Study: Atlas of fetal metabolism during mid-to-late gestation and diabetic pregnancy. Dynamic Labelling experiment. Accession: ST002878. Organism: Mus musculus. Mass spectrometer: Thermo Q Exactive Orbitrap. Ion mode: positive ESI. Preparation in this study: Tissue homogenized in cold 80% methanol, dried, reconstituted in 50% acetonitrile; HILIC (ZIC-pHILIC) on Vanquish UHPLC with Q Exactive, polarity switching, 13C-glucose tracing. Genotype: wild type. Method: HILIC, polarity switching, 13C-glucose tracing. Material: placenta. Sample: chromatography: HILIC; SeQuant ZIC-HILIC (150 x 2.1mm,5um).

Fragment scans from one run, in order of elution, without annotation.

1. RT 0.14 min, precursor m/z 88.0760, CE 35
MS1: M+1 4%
{"ions": [[60.9120, 1], [70.0657, 24], [88.0760, 100]]}

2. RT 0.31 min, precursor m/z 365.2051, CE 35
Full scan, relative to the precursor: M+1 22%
{"ions": [[50.9343, 5], [115.0444, 7], [193.1329, 100], [223.2440, 6]]}

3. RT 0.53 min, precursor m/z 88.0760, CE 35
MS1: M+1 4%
{"ions": [[52.9532, 1], [70.0656, 23], [71.9340, 1], [88.0760, 100]]}

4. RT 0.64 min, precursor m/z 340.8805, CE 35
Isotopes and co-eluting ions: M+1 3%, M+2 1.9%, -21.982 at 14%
{"ions": [[128.9533, 100]]}

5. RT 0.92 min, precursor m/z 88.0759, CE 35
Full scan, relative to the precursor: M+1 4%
{"ions": [[70.0656, 25], [88.0760, 100]]}

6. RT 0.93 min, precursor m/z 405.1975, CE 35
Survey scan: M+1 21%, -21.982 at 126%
{"ions": [[50.5462, 32], [63.5018, 32], [75.5416, 30], [78.4023, 34], [91.2336, 48], [103.7062, 41], [174.1481, 44], [335.1577, 79], [384.5935, 40], [405.1995, 100]]}

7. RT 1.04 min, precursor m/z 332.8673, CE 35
{"ions": [[59.8688, 4], [89.2533, 4], [91.2347, 5], [94.3929, 4], [113.5902, 4], [128.9534, 100], [149.5448, 4], [171.3719, 4], [179.4003, 4], [234.9173, 9], [242.5043, 4]]}

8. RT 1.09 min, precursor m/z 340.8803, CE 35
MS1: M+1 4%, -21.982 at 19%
{"ions": [[91.2360, 4], [128.9532, 100], [132.2425, 3], [234.9188, 3]]}

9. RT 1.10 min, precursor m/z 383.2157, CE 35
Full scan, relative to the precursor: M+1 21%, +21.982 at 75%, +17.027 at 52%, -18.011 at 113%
{"ions": [[145.0860, 7], [193.1332, 100], [215.8281, 7], [313.1765, 7]]}

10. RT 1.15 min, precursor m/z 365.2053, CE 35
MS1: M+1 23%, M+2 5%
{"ions": [[53.7307, 5], [61.7388, 5], [77.1709, 5], [103.0390, 10], [104.4024, 5], [133.4753, 6], [193.1332, 100]]}

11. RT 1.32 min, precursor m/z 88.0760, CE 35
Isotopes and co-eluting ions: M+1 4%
{"ions": [[52.9117, 1], [67.9555, 1], [70.0657, 23], [88.0761, 100]]}

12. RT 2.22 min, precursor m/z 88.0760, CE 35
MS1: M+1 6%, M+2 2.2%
{"ions": [[66.7309, 4], [72.0813, 100], [80.9285, 4], [84.9773, 4]]}

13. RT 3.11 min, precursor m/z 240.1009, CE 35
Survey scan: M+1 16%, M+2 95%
{"ions": [[194.1359, 1], [240.1014, 100]]}

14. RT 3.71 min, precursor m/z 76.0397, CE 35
{"ions": [[58.9957, 100], [61.4534, 95], [66.2516, 86]]}

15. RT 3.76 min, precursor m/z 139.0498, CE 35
{"ions": [[111.0564, 9], [122.0963, 18], [139.0493, 100]]}

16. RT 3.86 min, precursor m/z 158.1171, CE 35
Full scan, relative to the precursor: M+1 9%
{"ions": [[158.0905, 1], [158.1174, 100], [158.1446, 1]]}

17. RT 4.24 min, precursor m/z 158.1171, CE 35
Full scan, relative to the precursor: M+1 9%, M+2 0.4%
{"ions": [[158.0907, 1], [158.1173, 100]]}

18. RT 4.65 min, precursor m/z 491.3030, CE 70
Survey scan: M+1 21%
{"ions": [[74.0969, 31], [114.0889, 8], [140.0679, 100]]}

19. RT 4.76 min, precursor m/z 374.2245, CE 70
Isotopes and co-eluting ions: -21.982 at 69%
{"ions": [[74.0969, 59], [114.0890, 13], [140.0680, 100]]}

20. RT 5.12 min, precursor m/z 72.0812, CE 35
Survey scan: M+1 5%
{"ions": [[56.0502, 2], [57.0580, 25], [72.0813, 100]]}

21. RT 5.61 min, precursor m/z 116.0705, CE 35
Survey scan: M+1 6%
{"ions": [[70.0657, 100], [116.0706, 29]]}

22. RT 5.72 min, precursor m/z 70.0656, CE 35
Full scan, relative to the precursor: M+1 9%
{"ions": [[68.0501, 2], [70.0656, 100]]}

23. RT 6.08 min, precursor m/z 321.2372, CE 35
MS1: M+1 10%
{"ions": [[101.0599, 4], [160.1328, 100], [162.1120, 3]]}

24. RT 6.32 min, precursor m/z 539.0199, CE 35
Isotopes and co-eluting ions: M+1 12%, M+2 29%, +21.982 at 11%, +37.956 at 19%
{"ions": [[163.9776, 100]]}

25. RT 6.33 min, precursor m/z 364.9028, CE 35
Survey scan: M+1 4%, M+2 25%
{"ions": [[201.9333, 100]]}

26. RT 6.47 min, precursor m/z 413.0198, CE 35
{"ions": [[59.9757, 29], [118.0295, 47], [176.8756, 100], [250.0512, 93]]}

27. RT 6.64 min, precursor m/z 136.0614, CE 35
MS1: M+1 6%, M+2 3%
{"ions": [[119.0351, 1], [136.0616, 100]]}

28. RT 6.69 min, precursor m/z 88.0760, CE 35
{"ions": [[60.8872, 3], [70.0656, 6], [72.0813, 100]]}

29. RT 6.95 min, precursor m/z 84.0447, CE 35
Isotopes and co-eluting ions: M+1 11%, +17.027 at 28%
{"ions": [[56.0502, 9], [84.0448, 100]]}

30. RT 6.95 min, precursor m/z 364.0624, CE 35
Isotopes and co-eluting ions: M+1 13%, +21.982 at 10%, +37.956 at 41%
{"ions": [[86.0968, 100], [136.0625, 70], [136.0732, 35], [144.8856, 40], [156.9670, 40], [184.0742, 68], [252.9546, 44], [260.7716, 36], [264.1513, 36], [286.9980, 44], [303.0939, 41]]}

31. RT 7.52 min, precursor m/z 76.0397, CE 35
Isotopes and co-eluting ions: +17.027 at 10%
{"ions": [[51.3423, 15], [56.1824, 13], [68.2963, 13], [76.0397, 100]]}

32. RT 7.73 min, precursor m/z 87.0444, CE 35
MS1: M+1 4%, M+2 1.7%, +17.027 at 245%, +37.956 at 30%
{"ions": [[59.0484, 4], [70.0374, 8], [72.0769, 2], [87.0444, 100]]}

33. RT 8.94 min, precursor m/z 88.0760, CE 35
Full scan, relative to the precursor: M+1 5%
{"ions": [[60.3059, 5], [66.8644, 4], [72.0812, 100], [75.1489, 4], [80.5705, 4]]}

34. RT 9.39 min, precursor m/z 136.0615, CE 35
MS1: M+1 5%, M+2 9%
{"ions": [[119.0351, 2], [136.0616, 100]]}

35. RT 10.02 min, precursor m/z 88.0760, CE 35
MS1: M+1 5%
{"ions": [[72.0813, 100], [86.4253, 5]]}

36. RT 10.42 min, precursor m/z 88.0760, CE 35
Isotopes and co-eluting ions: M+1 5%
{"ions": [[70.0657, 26], [88.0760, 100]]}

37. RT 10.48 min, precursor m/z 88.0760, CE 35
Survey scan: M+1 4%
{"ions": [[52.9949, 4], [63.1053, 4], [66.7542, 4], [67.2955, 4], [70.0657, 7], [72.0813, 100], [80.2299, 5]]}

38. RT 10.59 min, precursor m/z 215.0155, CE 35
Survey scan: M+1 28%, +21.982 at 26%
{"ions": [[72.0813, 12], [119.9479, 11], [170.0621, 16], [215.0159, 100]]}

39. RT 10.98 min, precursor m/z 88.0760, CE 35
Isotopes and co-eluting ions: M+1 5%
{"ions": [[67.2201, 1], [70.0657, 22], [88.0760, 100]]}

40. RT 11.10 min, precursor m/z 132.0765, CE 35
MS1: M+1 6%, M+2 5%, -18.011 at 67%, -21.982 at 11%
{"ions": [[86.0969, 23], [87.8897, 12], [90.0554, 100], [132.0767, 65]]}

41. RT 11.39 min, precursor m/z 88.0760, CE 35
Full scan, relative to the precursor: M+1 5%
{"ions": [[58.0523, 1], [62.9268, 1], [70.0657, 25], [88.0760, 100]]}

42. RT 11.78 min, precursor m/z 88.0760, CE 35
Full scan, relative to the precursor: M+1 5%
{"ions": [[70.0657, 26], [88.0761, 100]]}

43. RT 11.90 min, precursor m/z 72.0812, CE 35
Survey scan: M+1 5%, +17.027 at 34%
{"ions": [[72.0414, 1], [72.0448, 4], [72.0813, 100]]}

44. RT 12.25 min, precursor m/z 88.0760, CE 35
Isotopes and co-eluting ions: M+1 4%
{"ions": [[70.0657, 25], [88.0760, 100]]}

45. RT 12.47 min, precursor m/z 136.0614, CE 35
{"ions": [[55.4474, 3], [79.2116, 4], [120.1231, 4], [136.0615, 100]]}

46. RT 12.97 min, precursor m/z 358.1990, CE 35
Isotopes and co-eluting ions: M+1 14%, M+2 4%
{"ions": [[212.0946, 100]]}

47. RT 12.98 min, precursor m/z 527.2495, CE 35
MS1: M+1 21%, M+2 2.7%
{"ions": [[191.0763, 100]]}

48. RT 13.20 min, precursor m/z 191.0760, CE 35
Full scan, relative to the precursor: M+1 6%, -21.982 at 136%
{"ions": [[52.9430, 1], [62.0535, 2], [84.0811, 11], [130.0860, 5], [191.0763, 100]]}

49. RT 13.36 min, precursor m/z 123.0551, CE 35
{"ions": [[81.0702, 27], [123.0554, 100]]}

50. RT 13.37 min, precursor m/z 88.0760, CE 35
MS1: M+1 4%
{"ions": [[61.0591, 1], [70.0657, 27], [88.0760, 100]]}

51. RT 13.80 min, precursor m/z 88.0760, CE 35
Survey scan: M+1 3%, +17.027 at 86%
{"ions": [[70.0657, 25], [88.0761, 100]]}
